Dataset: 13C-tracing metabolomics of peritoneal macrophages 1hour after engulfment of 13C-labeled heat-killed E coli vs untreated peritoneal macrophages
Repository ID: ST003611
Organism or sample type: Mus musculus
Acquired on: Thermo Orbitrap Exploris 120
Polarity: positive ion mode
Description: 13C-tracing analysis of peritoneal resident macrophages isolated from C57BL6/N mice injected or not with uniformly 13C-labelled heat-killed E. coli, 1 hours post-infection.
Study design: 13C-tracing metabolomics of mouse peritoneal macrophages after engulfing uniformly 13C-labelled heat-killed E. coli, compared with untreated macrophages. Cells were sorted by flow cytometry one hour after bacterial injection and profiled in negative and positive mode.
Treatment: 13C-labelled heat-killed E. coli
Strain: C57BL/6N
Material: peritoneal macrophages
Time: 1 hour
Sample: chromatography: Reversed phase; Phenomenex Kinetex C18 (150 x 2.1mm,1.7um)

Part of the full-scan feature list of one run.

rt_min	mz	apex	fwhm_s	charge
0.19	101.011	8.6e4	3	-
0.19	143.959	1.5e5	1	-
0.20	131.974	1.3e6	7	-
0.20	184.986	9.6e5	6	-
0.20	161.970	1.5e5	6	-
0.20	112.520	8.2e4	4	-
0.20	182.988	1.1e5	1	-
0.21	101.012	8.6e4	3	-
0.22	115.964	2.7e5	2	-
0.23	68.993	4.9e5	1	-
0.23	87.506	6.4e4	4	-
0.23	112.018	9.4e5	5	-
0.23	158.003	5.6e5	1	-
0.25	143.959	1.5e5	4	-
0.26	84.081	4.4e5	11	-
0.26	115.964	2.9e5	3	-
0.26	101.011	1.2e5	2	-
0.27	98.014	8.6e5	2	-
0.27	81.521	9.4e5	12	-
0.27	259.894	1.6e5	23	-
0.27	143.959	1.4e5	2	-
0.28	68.993	6.1e5	3	-
0.28	158.003	5.9e5	18	-
0.28	131.974	1.2e6	5	-
0.28	74.096	6.4e5	24	-
0.28	119.029	6.9e4	3	-
0.30	161.970	1.5e5	5	-
0.30	112.018	8.5e5	1	-
0.30	149.956	1.4e5	22	-
0.30	101.010	6.9e4	5	-
0.31	115.964	2.8e5	1	-
0.32	241.884	1.6e5	21	-
0.32	91.505	2.2e5	16	-
0.33	81.521	9.7e5	4	-
0.33	83.039	6.5e4	4	-
0.33	109.023	4.0e5	10	-
0.33	115.964	2.9e5	2	-
0.34	202.078	1.1e6	11	-
0.34	119.029	1.0e5	2	-
0.34	112.018	9.2e5	3	-
